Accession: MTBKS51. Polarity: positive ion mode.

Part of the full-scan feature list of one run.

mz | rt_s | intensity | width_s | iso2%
664.107 | 88 | 1.3e2 | 6 | -
340.075 | 88 | 1.1e2 | 4 | -
363.004 | 88 | 7.5e1 | 10 | -
1053.136 | 88 | 4.4e1 | 3 | -
348.050 | 89 | 1.2e2 | 9 | -
290.084 | 89 | 3.5e1 | 9 | -
482.100 | 89 | 1.1e2 | 7 | -
357.979 | 89 | 3.5e1 | 11 | -
428.009 | 90 | 5.4e1 | 4 | -
292.084 | 94 | 1.4e2 | 9 | -
363.000 | 94 | 7.4e1 | 4 | -
606.017 | 95 | 4.4e1 | 8 | -
349.050 | 95 | 3.7e1 | 5 | -
334.003 | 95 | 6.4e1 | 9 | -
280.088 | 96 | 6.1e1 | 4 | -
118.033 | 96 | 1.5e2 | 8 | -
318.036 | 96 | 8.1e1 | 10 | -
332.995 | 96 | 8.0e1 | 10 | -
723.036 | 96 | 5.2e1 | 8 | 45
753.043 | 96 | 4.1e1 | 10 | -
669.117 | 97 | 5.2e1 | 7 | -
445.963 | 97 | 5.3e1 | 10 | -
311.101 | 97 | 4.6e1 | 7 | -
590.005 | 97 | 3.4e1 | 5 | -
427.984 | 98 | 7.7e1 | 11 | -
870.950 | 98 | 5.4e1 | 10 | 50
869.940 | 98 | 4.9e1 | 9 | -
311.095 | 98 | 4.6e1 | 6 | -
852.032 | 98 | 4.3e1 | 9 | -
752.034 | 98 | 4.1e1 | 9 | -
442.965 | 98 | 3.4e1 | 4 | -
737.059 | 98 | 5.2e1 | 10 | -
851.015 | 98 | 5.0e1 | 9 | -
443.965 | 99 | 1.6e2 | 12 | -
803.033 | 99 | 7.7e1 | 6 | -
849.016 | 99 | 6.8e1 | 7 | -
832.994 | 99 | 6.3e1 | 6 | -
831.986 | 99 | 4.9e1 | 8 | -
292.086 | 99 | 1.4e2 | 5 | -
850.022 | 99 | 1.2e2 | 7 | -
386.935 | 99 | 9.2e1 | 11 | -
735.036 | 99 | 7.7e1 | 6 | -
849.001 | 99 | 7.4e1 | 4 | -
314.947 | 99 | 5.5e1 | 10 | -
387.940 | 100 | 1.1e2 | 10 | -
363.002 | 100 | 1.1e2 | 6 | -
357.981 | 100 | 5.4e1 | 9 | -
228.968 | 101 | 5.3e1 | 7 | -
442.958 | 101 | 3.5e1 | 9 | -
211.966 | 102 | 6.2e1 | 7 | -
141.960 | 106 | 1.4e2 | 33 | -
130.050 | 107 | 7.5e1 | 5 | -
186.956 | 108 | 3.6e1 | 5 | -
322.101 | 109 | 5.2e1 | 5 | -
482.096 | 111 | 4.1e1 | 5 | -
312.133 | 112 | 6.1e1 | 4 | -
613.146 | 113 | 1.2e2 | 3 | -
308.085 | 113 | 9.6e1 | 4 | -
307.581 | 113 | 8.7e1 | 3 | -
484.108 | 113 | 8.2e1 | 3 | -
136.076 | 113 | 6.5e1 | 4 | -
101.024 | 113 | 5.0e1 | 3 | -
165.056 | 113 | 1.3e2 | 4 | -
166.072 | 114 | 5.7e1 | 2 | -
241.155 | 114 | 4.5e1 | 12 | -
265.085 | 118 | 1.4e2 | 3 | -
210.063 | 118 | 5.9e1 | 3 | -
372.106 | 118 | 5.2e1 | 2 | -
138.093 | 120 | 8.9e1 | 4 | -
412.156 | 120 | 6.0e1 | 2 | -
186.960 | 120 | 4.8e1 | 9 | -
241.152 | 121 | 4.2e1 | 6 | -
143.040 | 121 | 3.3e1 | 6 | -
130.010 | 122 | 4.0e1 | 16 | -
324.107 | 123 | 4.4e1 | 3 | -
162.061 | 124 | 5.7e1 | 5 | -
457.977 | 124 | 5.8e1 | 5 | -
377.025 | 124 | 5.1e1 | 5 | -
140.036 | 125 | 5.6e1 | 3 | -
186.957 | 125 | 5.9e1 | 9 | -
113.965 | 128 | 1.2e2 | 30 | -
130.968 | 128 | 7.9e1 | 30 | -
102.017 | 128 | 3.5e1 | 9 | -
158.004 | 129 | 9.0e1 | 28 | -
158.963 | 131 | 1.5e2 | 29 | -
124.041 | 131 | 9.1e1 | 3 | -
128.953 | 131 | 5.8e1 | 31 | -
186.961 | 131 | 5.0e1 | 4 | -
348.017 | 132 | 1.6e2 | 7 | -
479.054 | 133 | 4.3e1 | 4 | -
720.041 | 133 | 1.1e2 | 4 | -
1145.090 | 133 | 6.3e1 | 3 | -
478.045 | 133 | 4.1e1 | 3 | -
933.045 | 133 | 3.7e1 | 3 | -
689.096 | 134 | 1.3e2 | 4 | -
332.056 | 134 | 1.3e2 | 5 | -
590.017 | 134 | 1.2e2 | 4 | -
960.214 | 134 | 1.1e2 | 3 | -
1041.172 | 134 | 1.0e2 | 3 | 30
1467.124 | 134 | 7.5e1 | 4 | -
1413.209 | 134 | 6.4e1 | 3 | -
587.179 | 134 | 6.1e1 | 3 | -
1064.127 | 134 | 5.7e1 | 3 | -
1224.120 | 134 | 5.3e1 | 3 | -
722.045 | 134 | 5.2e1 | 4 | -
316.080 | 134 | 4.9e1 | 6 | -
851.076 | 134 | 4.7e1 | 4 | -
132.382 | 134 | 4.7e1 | 3 | -
412.004 | 134 | 4.6e1 | 4 | -
785.042 | 134 | 3.9e1 | 4 | -
456.147 | 134 | 3.7e1 | 4 | -
276.092 | 134 | 3.4e1 | 4 | -
721.058 | 134 | 1.3e2 | 5 | 36
132.332 | 134 | 1.0e2 | 3 | -
705.089 | 134 | 9.7e1 | 5 | -
1093.078 | 134 | 7.3e1 | 4 | -
145.053 | 134 | 7.1e1 | 4 | -
609.088 | 134 | 6.6e1 | 4 | -
764.111 | 134 | 4.5e1 | 3 | -
468.999 | 135 | 3.4e1 | 5 | -
318.058 | 136 | 1.1e2 | 7 | -
429.972 | 136 | 7.5e1 | 5 | -
426.966 | 136 | 5.8e1 | 5 | -
349.015 | 136 | 4.1e1 | 5 | -
286.140 | 139 | 3.5e1 | 4 | -
386.125 | 141 | 9.8e1 | 2 | -
224.081 | 141 | 8.6e1 | 3 | -
146.061 | 141 | 1.3e2 | 3 | -
174.096 | 141 | 7.2e1 | 3 | -
227.076 | 143 | 1.6e2 | 3 | -
208.060 | 144 | 4.5e1 | 3 | -
305.000 | 145 | 3.8e1 | 4 | -
303.990 | 145 | 1.6e2 | 3 | -
396.014 | 145 | 1.3e2 | 3 | -
381.059 | 145 | 1.3e2 | 3 | -
117.039 | 145 | 1.0e2 | 3 | -
365.084 | 145 | 9.7e1 | 3 | -
192.068 | 145 | 9.0e1 | 3 | -
197.050 | 145 | 7.8e1 | 3 | -
367.060 | 145 | 6.9e1 | 3 | -
397.025 | 146 | 1.3e2 | 4 | -
514.147 | 146 | 5.9e1 | 2 | -
343.039 | 146 | 4.9e1 | 2 | -
125.023 | 147 | 4.1e1 | 3 | -
138.058 | 147 | 7.1e1 | 3 | -
247.130 | 148 | 6.4e1 | 3 | -
102.014 | 148 | 3.7e1 | 14 | -
127.041 | 151 | 9.1e1 | 3 | -
327.043 | 151 | 8.0e1 | 4 | -
311.071 | 151 | 7.6e1 | 3 | -
111.020 | 151 | 3.8e1 | 7 | -
130.009 | 153 | 4.1e1 | 18 | -
121.086 | 154 | 9.8e1 | 2 | -
131.050 | 154 | 5.3e1 | 3 | -
128.953 | 155 | 7.1e1 | 49 | -
154.985 | 156 | 3.6e1 | 4 | -
158.082 | 158 | 1.2e2 | 5 | -
384.107 | 158 | 1.2e2 | 4 | -
358.086 | 158 | 6.4e1 | 8 | -
342.117 | 158 | 3.5e1 | 3 | -
365.187 | 158 | 3.6e1 | 7 | -
195.127 | 159 | 3.4e1 | 4 | -
220.120 | 162 | 1.6e2 | 3 | -
125.024 | 164 | 1.5e2 | 3 | -
282.978 | 164 | 4.9e1 | 2 | -
182.972 | 164 | 4.0e1 | 4 | -
170.101 | 169 | 8.1e1 | 3 | -
367.119 | 169 | 7.4e1 | 3 | -
220.084 | 169 | 5.2e1 | 3 | -
424.098 | 169 | 4.8e1 | 2 | -
174.971 | 169 | 3.9e1 | 3 | -
438.099 | 169 | 3.7e1 | 2 | -
102.015 | 171 | 4.9e1 | 46 | -
182.972 | 171 | 3.5e1 | 4 | -
362.032 | 175 | 1.2e2 | 3 | -
441.986 | 175 | 1.1e2 | 3 | -
332.077 | 175 | 9.5e1 | 4 | -
719.126 | 175 | 5.1e1 | 2 | -
483.007 | 175 | 4.9e1 | 3 | -
364.031 | 175 | 3.4e1 | 4 | -
111.020 | 177 | 4.9e1 | 24 | -
284.994 | 178 | 5.1e1 | 3 | -
113.965 | 179 | 1.4e2 | 63 | -
141.961 | 180 | 1.1e2 | 62 | -
310.158 | 180 | 6.2e1 | 3 | -
158.005 | 181 | 1.1e2 | 50 | -
239.147 | 181 | 3.9e1 | 3 | -
298.097 | 183 | 1.3e2 | 2 | -
475.975 | 184 | 7.4e1 | 2 | -
196.051 | 184 | 4.1e1 | 4 | -
446.014 | 184 | 5.6e1 | 2 | -
392.147 | 187 | 1.6e2 | 4 | -
158.004 | 188 | 9.9e1 | 12 | -
334.036 | 188 | 9.7e1 | 3 | -
379.067 | 188 | 7.4e1 | 2 | -
117.092 | 188 | 6.8e1 | 3 | -
349.104 | 188 | 6.2e1 | 2 | -
342.168 | 188 | 5.9e1 | 3 | -
250.145 | 189 | 4.6e1 | 2 | -
128.953 | 190 | 6.8e1 | 11 | -
339.985 | 191 | 7.8e1 | 3 | -
155.037 | 191 | 7.4e1 | 3 | -
423.044 | 191 | 4.3e1 | 2 | -
192.066 | 194 | 3.4e1 | 2 | -
154.983 | 196 | 3.5e1 | 5 | -
307.167 | 197 | 3.9e1 | 3 | -
502.978 | 199 | 1.5e2 | 6 | -
999.078 | 199 | 3.6e1 | 3 | -
942.157 | 200 | 1.6e2 | 3 | -
623.161 | 200 | 1.1e2 | 3 | -
550.027 | 200 | 8.6e1 | 4 | -
543.211 | 200 | 7.9e1 | 4 | -
209.059 | 200 | 7.2e1 | 2 | -
234.100 | 200 | 7.0e1 | 5 | -
532.062 | 200 | 6.6e1 | 3 | -
960.158 | 200 | 6.4e1 | 3 | -
573.143 | 200 | 5.6e1 | 3 | -
436.137 | 200 | 4.9e1 | 4 | -
1491.179 | 200 | 4.9e1 | 2 | -
871.073 | 200 | 3.4e1 | 3 | -
185.124 | 200 | 1.6e2 | 3 | -
208.063 | 200 | 1.4e2 | 4 | -
422.018 | 200 | 1.1e2 | 5 | -
204.126 | 200 | 8.8e1 | 3 | -
753.065 | 200 | 8.3e1 | 3 | -
138.129 | 200 | 7.7e1 | 3 | -
996.070 | 200 | 7.7e1 | 2 | -
368.103 | 200 | 5.5e1 | 4 | -
449.061 | 200 | 5.1e1 | 4 | -
916.111 | 200 | 4.6e1 | 3 | -
306.028 | 200 | 4.6e1 | 4 | -
367.091 | 200 | 3.5e1 | 5 | -
518.068 | 201 | 6.2e1 | 4 | -
547.024 | 201 | 4.9e1 | 3 | -
438.115 | 201 | 4.9e1 | 4 | -
102.015 | 204 | 4.6e1 | 22 | -
440.031 | 204 | 9.8e1 | 4 | -
102.014 | 204 | 4.3e1 | 5 | -
225.078 | 205 | 1.4e2 | 3 | -
369.112 | 208 | 7.1e1 | 7 | -
249.088 | 209 | 1.6e2 | 2 | 7
158.004 | 209 | 1.1e2 | 28 | -
757.202 | 212 | 7.7e1 | 3 | -
277.164 | 216 | 1.2e2 | 3 | -
110.019 | 218 | 3.7e1 | 28 | -
186.958 | 222 | 7.3e1 | 24 | -
409.030 | 223 | 1.1e2 | 2 | -
649.077 | 223 | 5.1e1 | 4 | -
795.117 | 223 | 3.3e1 | 4 | -
194.067 | 224 | 1.3e2 | 3 | -
440.140 | 224 | 9.5e1 | 3 | -
422.131 | 224 | 7.1e1 | 3 | -
176.057 | 224 | 4.1e1 | 4 | -
372.108 | 224 | 3.7e1 | 3 | -
356.113 | 224 | 8.4e1 | 5 | -
182.066 | 224 | 8.2e1 | 3 | -
477.984 | 224 | 5.0e1 | 3 | -
675.109 | 228 | 3.7e1 | 3 | -
425.079 | 229 | 1.6e2 | 2 | -
487.046 | 229 | 1.3e2 | 3 | -
409.105 | 229 | 1.2e2 | 4 | -
236.133 | 229 | 1.0e2 | 3 | -
233.085 | 229 | 8.0e1 | 4 | -
667.100 | 229 | 6.9e1 | 2 | -
369.116 | 229 | 6.6e1 | 4 | -
602.086 | 229 | 5.4e1 | 2 | -
174.968 | 229 | 5.1e1 | 4 | -
826.134 | 229 | 1.2e2 | 3 | -
175.041 | 229 | 1.1e2 | 2 | -
800.180 | 229 | 1.1e2 | 2 | -
666.101 | 229 | 8.9e1 | 3 | -
233.088 | 229 | 7.1e1 | 5 | -
432.184 | 229 | 5.5e1 | 3 | -
405.155 | 229 | 5.2e1 | 2 | -
829.164 | 229 | 4.9e1 | 3 | -
388.243 | 229 | 4.2e1 | 3 | -
599.139 | 229 | 3.4e1 | 3 | -
923.097 | 230 | 3.9e1 | 4 | -
479.068 | 231 | 7.4e1 | 3 | -
415.106 | 231 | 5.6e1 | 3 | -
161.082 | 231 | 8.6e1 | 3 | -
382.092 | 231 | 5.7e1 | 4 | -
219.062 | 231 | 5.2e1 | 2 | -
431.106 | 231 | 4.9e1 | 3 | -
269.062 | 232 | 6.5e1 | 4 | -
403.118 | 232 | 4.9e1 | 5 | -
428.167 | 233 | 3.8e1 | 3 | -
182.975 | 234 | 3.5e1 | 2 | -
102.015 | 235 | 3.9e1 | 16 | -
154.986 | 236 | 4.7e1 | 5 | -
741.216 | 237 | 4.9e1 | 4 | -
440.035 | 238 | 1.3e2 | 4 | -
425.079 | 238 | 1.2e2 | 2 | -
441.040 | 238 | 9.7e1 | 3 | -
224.069 | 238 | 5.8e1 | 3 | -
700.265 | 239 | 4.1e1 | 3 | -
538.182 | 239 | 9.8e1 | 2 | -
158.003 | 240 | 9.9e1 | 4 | -
387.196 | 240 | 9.2e1 | 2 | -
128.953 | 240 | 7.2e1 | 69 | -
208.145 | 240 | 5.5e1 | 3 | -
1257.330 | 240 | 3.6e1 | 5 | 39
418.238 | 240 | 8.3e1 | 4 | -
225.150 | 240 | 5.9e1 | 3 | -
149.100 | 240 | 4.5e1 | 3 | -
977.369 | 242 | 4.1e1 | 3 | -
355.115 | 242 | 3.8e1 | 3 | -
102.013 | 244 | 4.4e1 | 13 | -
159.969 | 245 | 3.4e1 | 18 | -
757.200 | 245 | 9.7e1 | 3 | -
182.976 | 245 | 3.6e1 | 3 | -
158.004 | 247 | 1.2e2 | 61 | -
1346.349 | 249 | 4.1e1 | 4 | -
354.114 | 249 | 6.9e1 | 3 | -
207.065 | 249 | 6.4e1 | 3 | -
193.050 | 251 | 8.6e1 | 3 | -
325.055 | 251 | 4.7e1 | 3 | -
353.166 | 251 | 4.8e1 | 3 | -
162.095 | 252 | 3.7e1 | 3 | -
484.179 | 252 | 7.1e1 | 3 | -
102.017 | 253 | 4.6e1 | 7 | -
476.299 | 253 | 4.0e1 | 3 | -
113.965 | 254 | 1.5e2 | 423 | -
619.118 | 254 | 4.2e1 | 3 | -
162.056 | 255 | 5.6e1 | 3 | -
648.070 | 255 | 7.9e1 | 4 | -
340.160 | 256 | 7.9e1 | 3 | -
417.065 | 256 | 5.6e1 | 3 | -
127.041 | 256 | 5.9e1 | 3 | -
102.014 | 258 | 4.9e1 | 6 | -
251.089 | 258 | 3.6e1 | 3 | -
625.160 | 259 | 5.1e1 | 3 | -
235.621 | 260 | 1.1e2 | 2 | -
575.165 | 261 | 1.3e2 | 3 | -
576.161 | 261 | 5.0e1 | 3 | -
772.242 | 262 | 5.4e1 | 4 | -
520.326 | 263 | 4.2e1 | 3 | -
315.135 | 263 | 3.4e1 | 4 | -
443.292 | 264 | 1.2e2 | 2 | -
186.959 | 264 | 7.8e1 | 62 | -
130.067 | 266 | 8.4e1 | 4 | -
503.998 | 266 | 6.9e1 | 3 | -
205.044 | 266 | 5.3e1 | 3 | -
208.083 | 267 | 1.6e2 | 3 | -
423.044 | 267 | 1.4e2 | 2 | -
370.131 | 267 | 1.1e2 | 3 | -
421.013 | 267 | 5.9e1 | 4 | -
386.130 | 267 | 4.9e1 | 4 | -
452.030 | 267 | 4.9e1 | 3 | -
206.053 | 267 | 3.6e1 | 3 | -
506.006 | 267 | 3.3e1 | 3 | -
110.097 | 267 | 4.5e1 | 3 | -
224.079 | 267 | 4.2e1 | 2 | -
441.112 | 272 | 5.7e1 | 3 | -
225.150 | 273 | 1.0e2 | 3 | -
165.130 | 273 | 5.3e1 | 3 | -
189.128 | 273 | 4.6e1 | 2 | -
182.981 | 273 | 3.7e1 | 5 | -
575.160 | 274 | 4.4e1 | 4 | -
154.989 | 274 | 4.7e1 | 22 | -
528.046 | 275 | 7.3e1 | 3 | -
632.071 | 275 | 5.9e1 | 5 | -
141.961 | 278 | 9.1e1 | 109 | 14
219.100 | 281 | 1.0e2 | 4 | -
540.238 | 281 | 6.0e1 | 3 | -
783.289 | 282 | 6.4e1 | 2 | -
460.119 | 282 | 4.8e1 | 2 | -
374.141 | 283 | 7.2e1 | 2 | -
516.138 | 284 | 4.4e1 | 4 | -
355.112 | 287 | 9.6e1 | 3 | -
128.954 | 287 | 8.1e1 | 27 | -
450.186 | 287 | 4.3e1 | 3 | -
343.119 | 287 | 3.7e1 | 3 | -
436.176 | 287 | 1.2e2 | 4 | -
457.106 | 287 | 7.9e1 | 4 | -
472.057 | 287 | 4.9e1 | 3 | -
155.073 | 287 | 4.4e1 | 4 | -
441.132 | 288 | 1.4e2 | 4 | -
188.113 | 288 | 1.0e2 | 3 | -
229.974 | 291 | 6.8e1 | 6 | -
527.169 | 292 | 1.5e2 | 3 | -
365.039 | 292 | 1.3e2 | 3 | -
396.019 | 292 | 4.3e1 | 3 | -
681.145 | 292 | 1.3e2 | 3 | -
350.006 | 292 | 1.3e2 | 5 | -
1414.207 | 292 | 1.3e2 | 3 | -
1386.248 | 292 | 9.0e1 | 3 | -
1038.236 | 292 | 9.0e1 | 3 | -
1079.135 | 292 | 8.8e1 | 3 | -
1073.134 | 292 | 8.4e1 | 3 | -
412.008 | 292 | 7.9e1 | 6 | -
619.058 | 292 | 7.4e1 | 3 | -
1419.217 | 292 | 5.6e1 | 3 | -
439.999 | 292 | 4.8e1 | 5 | -
372.125 | 292 | 4.0e1 | 4 | -
1043.170 | 292 | 3.9e1 | 3 | -
776.074 | 292 | 3.7e1 | 5 | -
517.126 | 293 | 1.5e2 | 4 | -
436.025 | 293 | 1.4e2 | 6 | -
633.098 | 293 | 1.3e2 | 4 | -
